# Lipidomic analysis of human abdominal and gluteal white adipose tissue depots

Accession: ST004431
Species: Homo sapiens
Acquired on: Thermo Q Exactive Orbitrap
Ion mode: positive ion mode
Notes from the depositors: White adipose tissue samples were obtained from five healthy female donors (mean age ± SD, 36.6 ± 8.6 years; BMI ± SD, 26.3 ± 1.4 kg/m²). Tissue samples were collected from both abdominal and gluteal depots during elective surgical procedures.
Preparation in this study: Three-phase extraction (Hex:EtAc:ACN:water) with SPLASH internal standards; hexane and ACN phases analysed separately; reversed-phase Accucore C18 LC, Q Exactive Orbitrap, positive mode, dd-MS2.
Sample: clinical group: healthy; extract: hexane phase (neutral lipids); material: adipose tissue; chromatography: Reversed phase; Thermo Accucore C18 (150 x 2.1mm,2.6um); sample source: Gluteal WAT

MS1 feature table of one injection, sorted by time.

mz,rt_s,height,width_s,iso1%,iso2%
614.536,777,4.1e5,16,34,-
548.470,777,3.1e5,11,-,-
714.589,777,2.9e5,16,40,-
548.540,777,2.2e5,11,-,-
619.492,777,1.8e5,27,-,-
488.359,777,1.1e5,196,-,-
495.835,777,9.8e4,32,-,-
411.120,777,9.1e4,153,-,-
455.314,777,9.0e4,75,-,-
256.963,777,8.7e4,145,-,-
315.254,777,8.1e4,21,-,-
267.232,777,7.4e4,35,-,-
419.353,779,1.5e6,13,27,-
531.478,779,1.3e6,13,41,-
562.521,779,7.5e5,13,44,-
786.254,779,4.2e5,11,66,-
759.295,779,3.1e5,11,-,-
299.062,779,1.6e5,11,-,-
535.473,779,1.4e5,16,-,-
618.546,779,1.4e5,13,-,-
265.217,779,1.2e5,268,-,-
454.867,779,9.4e4,62,-,-
412.854,779,9.3e4,142,-,-
459.303,779,9.3e4,155,-,-
373.296,779,9.2e4,161,-,-
296.231,779,9.1e4,155,-,-
852.798,779,8.8e4,161,-,-
385.874,779,8.5e4,61,-,-
270.215,779,8.4e4,30,-,-
454.294,779,8.3e4,27,-,-
391.108,779,8.3e4,53,-,-
817.573,779,7.7e4,67,-,-
301.901,779,7.5e4,62,-,-
340.394,779,7.4e4,43,-,-
457.274,779,7.4e4,24,-,-
313.238,782,1.7e5,324,-,-
478.845,782,1.1e5,158,-,-
396.908,782,1.0e5,152,-,-
696.578,782,8.8e4,48,-,-
257.190,782,8.6e4,169,-,-
767.659,782,8.6e4,29,-,-
342.869,782,8.2e4,48,-,-
337.236,782,8.1e4,69,-,-
424.204,782,7.8e4,54,-,-
504.861,782,7.8e4,147,-,-
270.280,782,7.5e4,43,-,-
732.614,785,1.3e5,21,-,-
427.847,785,8.3e4,152,-,-
253.180,785,7.6e4,75,-,-
591.398,787,3.8e5,11,-,-
725.516,787,1.9e5,38,-,-
530.516,787,1.7e5,11,-,-
514.878,787,8.2e4,32,-,-
385.155,787,7.8e4,86,-,-
426.843,787,7.3e4,59,-,-
255.196,787,7.0e4,21,-,-
319.285,787,7.0e4,11,-,-
301.142,790,8.8e5,179,-,-
335.126,790,6.8e5,177,24,-
441.299,790,3.4e5,177,-,-
896.714,790,2.2e5,11,-,-
469.394,790,8.7e4,67,-,-
372.167,790,8.5e4,72,-,-
415.107,790,7.9e4,67,-,-
284.911,790,7.5e4,13,-,-
683.524,793,7.0e5,14,38,-
393.299,793,5.1e5,179,-,-
724.609,793,1.5e5,152,-,-
417.347,793,1.0e5,153,-,-
349.061,793,9.7e4,75,-,-
640.553,798,3.1e5,40,39,-
646.577,798,2.7e5,13,-,-
651.533,798,2.3e5,13,-,-
645.507,798,2.1e5,22,-,-
742.622,798,1.2e5,27,-,-
698.594,801,2.6e5,22,46,-
703.548,801,2.3e5,16,-,-
818.190,801,2.1e5,19,74,67
333.300,801,9.0e4,166,-,-
666.604,803,9.3e5,13,48,-
687.535,803,9.3e5,11,41,-
603.536,803,8.5e5,13,51,-
749.513,803,7.2e5,11,47,-
711.514,803,6.1e5,11,-,-
756.611,803,5.1e5,11,-,-
682.578,803,5.1e5,11,-,-
621.547,803,3.0e5,11,-,-
596.610,803,2.5e5,11,-,-
352.247,803,1.4e5,265,-,-
571.461,803,9.1e4,35,-,-
339.290,806,1.8e6,16,23,-
1177.213,806,2.5e5,13,101,64
692.583,806,2.4e5,19,-,-
1176.212,806,2.0e5,19,-,-
493.351,806,1.7e5,321,-,-
697.539,806,1.4e5,19,-,-
782.651,806,1.2e5,16,-,-
824.699,806,1.1e5,13,-,-
285.207,806,1.1e5,204,-,-
846.756,806,8.3e4,169,-,-
461.365,806,7.7e4,35,-,-
577.520,809,1.6e6,13,44,-
685.499,809,1.4e6,13,38,-
313.274,809,1.4e6,16,20,-
703.569,809,6.1e5,11,-,-
595.531,809,4.7e5,13,-,-
683.500,809,4.7e5,11,-,-
666.568,809,3.9e5,13,48,-
702.490,809,3.2e5,13,-,-
521.383,809,3.2e5,182,35,-
671.523,809,2.9e5,16,57,-
341.305,809,2.8e5,236,-,-
675.471,809,2.7e5,11,-,-
690.604,809,2.5e5,11,-,-
529.463,809,2.3e5,13,-,-
257.100,809,8.5e4,24,-,-
717.563,809,8.3e4,30,-,-
300.217,809,7.9e4,38,-,-
661.520,811,1.5e6,11,41,-
698.615,811,5.2e5,11,-,-
1026.195,811,4.5e5,11,98,94
753.488,811,2.8e5,11,-,-
650.485,811,1.5e5,24,-,-
783.612,811,1.3e5,24,-,-
370.296,811,1.2e5,270,-,-
803.639,811,1.1e5,13,-,-
550.418,811,9.6e4,38,-,-
429.261,811,9.1e4,102,-,-
642.534,811,9.1e4,62,-,-
500.396,811,8.5e4,32,-,-
716.583,817,3.6e5,19,41,-
607.472,817,2.4e5,11,-,-
721.538,817,2.1e5,11,-,-
1117.246,817,2.1e5,11,95,-
1056.278,817,1.7e5,24,105,-
551.504,817,1.6e5,19,-,-
586.542,820,7.3e5,16,-,-
659.480,820,1.9e5,11,-,-
761.567,820,1.3e5,11,-,-
811.644,822,2.4e5,56,58,-
785.627,822,2.1e5,35,-,-
464.375,822,1.2e5,241,-,-
326.233,822,9.7e4,179,-,-
328.358,822,8.5e4,182,-,-
996.312,825,8.9e5,11,95,87
936.824,825,2.8e5,11,-,-
690.568,825,2.5e5,14,-,-
747.555,825,1.8e5,11,-,-
270.280,825,1.4e5,16,-,-
253.180,825,1.1e5,11,-,-
560.472,825,8.7e4,19,-,-
742.599,828,1.2e6,11,54,18
279.160,828,8.5e5,399,-,-
411.399,828,8.5e5,13,-,-
313.144,828,8.4e5,391,-,-
327.079,828,8.2e5,394,-,-
780.672,828,6.7e5,16,51,27
419.316,828,6.3e5,64,27,-
428.426,828,6.3e5,13,-,-
362.226,828,6.3e5,64,-,-
806.688,828,5.8e5,19,63,-
752.640,828,3.2e5,43,54,-
403.233,828,2.7e5,296,-,-
778.657,828,2.3e5,46,58,-
379.253,828,1.9e5,62,-,-
698.592,828,1.5e5,38,-,-
277.217,828,1.4e5,319,-,-
718.598,828,1.4e5,16,-,-
371.327,828,1.3e5,16,-,-
573.492,828,1.2e5,13,-,-
257.190,828,1.2e5,64,-,-
337.274,828,1.2e5,11,-,-
905.837,828,1.2e5,193,-,-
804.672,828,1.2e5,40,-,-
659.984,828,1.0e5,35,-,-
308.280,828,1.0e5,193,-,-
259.191,828,9.6e4,129,-,-
317.886,828,9.4e4,19,-,-
865.770,828,9.3e4,16,-,-
646.615,830,1.0e6,11,45,-
272.259,830,8.9e5,472,18,-
832.704,830,5.6e5,19,52,-
642.568,830,5.6e5,13,45,-
369.126,830,5.4e5,397,-,-
300.290,830,5.2e5,402,19,-
709.540,830,5.1e5,13,-,-
654.333,830,5.0e5,75,36,-
626.573,830,4.8e5,13,44,-
481.474,830,4.7e5,11,-,-
726.625,830,3.1e5,29,47,-
343.296,830,3.1e5,75,-,-
725.515,830,2.4e5,16,-,-
631.529,830,2.4e5,13,-,-
758.629,830,2.2e5,11,-,-
630.620,830,2.2e5,19,-,-
850.715,830,2.2e5,35,49,-
372.320,830,2.0e5,70,-,-
637.306,830,2.0e5,73,-,-
388.343,830,1.7e5,110,-,-
277.129,830,1.5e5,335,-,-
